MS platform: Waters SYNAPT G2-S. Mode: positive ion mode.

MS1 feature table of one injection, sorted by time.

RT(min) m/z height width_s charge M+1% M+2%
11.49 718.6129 2.4e3 25 - - -
11.49 407.3329 1.9e3 49 - - -
11.49 713.4664 1.7e3 20 - - -
11.55 810.5240 2.3e3 24 - - -
11.55 796.5143 2.0e3 17 - - -
11.55 419.3332 2.0e3 41 - - -
11.55 729.4651 1.7e3 29 - - -
11.61 820.5409 2.5e3 34 - - -
11.75 708.5097 1.6e5 17 1 45 11
11.75 663.4521 1.3e5 17 1 41 10
11.75 685.4339 1.1e5 17 1 42 -
11.75 701.4079 4.0e4 17 1 47 -
11.75 607.3893 2.6e4 17 1 40 -
11.75 495.2646 2.2e4 17 - - -
11.75 551.3267 1.5e4 17 - - -
11.75 736.5412 8.7e3 17 - - -
11.89 804.5460 2.8e3 49 - - -
11.89 700.4450 1.9e3 20 - - -
11.89 826.5245 1.9e3 57 - - -
11.89 772.5866 1.9e3 37 - - -
11.97 810.5980 2.1e4 42 1 45 15
11.97 773.5049 2.2e3 29 - - -
11.97 836.6124 2.0e3 42 - - -
11.97 748.4842 1.8e3 37 - - -
11.97 817.5355 1.7e3 29 - - -
12.03 832.5798 1.4e4 37 1 49 -
12.03 848.5528 8.2e3 41 1 53 -
12.03 729.4791 1.8e3 24 1 48 -
12.09 433.3483 1.7e3 45 - - -
12.17 421.3484 1.7e3 33 - - -
12.23 720.6256 3.6e3 17 - - -
12.31 713.5246 4.0e3 29 1 47 -
12.31 694.6099 3.7e3 25 - - -
12.31 687.5084 2.9e3 32 1 39 -
12.56 689.5458 1.1e4 12 - - -
12.56 802.5332 1.1e4 20 1 42 -
12.56 705.5191 8.0e3 15 - - -
12.56 712.6207 4.1e3 15 - - -
12.64 780.5515 1.6e4 24 1 50 -
12.64 818.5094 6.2e3 20 - - -
12.64 826.5703 1.9e3 24 - - -
12.70 847.5266 3.1e3 33 - - -
12.78 803.5238 1.8e3 77 - - -
13.26 103.9559 1.5e4 21 - - -
13.26 144.9825 9.3e3 25 - - -
13.26 124.0873 9.1e3 24 - - -
13.26 105.9541 7.0e3 25 - - -
13.26 146.9807 3.9e3 29 - - -
13.32 217.1044 2.8e3 38 - - -
13.32 735.5656 1.8e3 41 - - -
13.40 782.5663 6.3e5 16 1 43 11
13.40 808.5809 5.9e5 16 1 43 19
13.40 828.5494 4.9e5 12 1 47 -
13.40 804.5494 4.0e5 16 1 45 -
13.40 806.5667 3.8e5 16 1 43 -
13.40 786.5989 2.6e5 16 1 46 21
13.40 830.5622 2.4e5 12 - - -
13.40 760.5831 2.2e5 16 1 42 12
13.40 844.5238 2.1e5 12 1 48 7
13.40 824.5548 1.7e5 21 - - -
13.40 798.5389 1.3e5 16 1 44 -
13.40 832.5791 6.0e4 16 1 39 -
13.40 756.5510 5.1e4 16 1 46 29
13.40 778.5333 4.0e4 21 - - -
13.40 834.5947 3.1e4 16 1 45 -
13.40 780.5497 2.8e4 16 1 48 -
13.40 802.5340 2.1e4 16 1 52 -
13.40 835.6613 1.9e4 29 - - -
13.40 734.5670 1.6e4 16 1 55 -
13.40 818.5633 1.1e4 12 - - -
13.40 818.5089 1.1e4 12 - - -
13.40 725.5507 1.1e4 21 - - -
13.40 739.4653 8.6e3 26 - - -
13.40 701.5556 8.3e3 16 - - -
13.40 801.5433 8.1e3 21 - - -
13.40 751.4734 5.1e3 29 - - -
13.40 709.4391 4.8e3 16 - - -
13.40 744.4652 3.7e3 21 - - -
13.40 811.5273 3.5e3 21 - - -
13.47 813.6820 1.5e4 26 - - -
13.47 184.0736 9.3e3 26 - - -
13.47 703.5722 6.7e3 17 1 50 -
13.53 122.9643 1.4e4 12 - - -
13.53 246.8623 5.7e3 17 - - -
13.53 137.9646 5.3e3 17 - - -
13.53 182.9621 4.2e3 17 - - -
13.53 383.1662 3.7e3 17 - - -
13.53 359.1667 2.7e3 12 - - -
13.53 138.9720 2.1e3 20 - - -
13.61 113.9640 7.7e4 37 1 6 -
13.61 141.9589 1.6e4 29 - - -
13.61 111.9685 3.3e3 33 - - -
13.61 213.8886 2.3e3 25 - - -
13.67 241.8837 4.1e3 21 - - -
13.75 131.9299 7.3e3 17 - - -
13.75 133.9279 2.8e3 20 - - -
13.89 258.8859 2.1e3 56 - - -
13.94 138.9902 2.0e3 56 - - -
14.14 275.8887 2.2e3 56 - - -
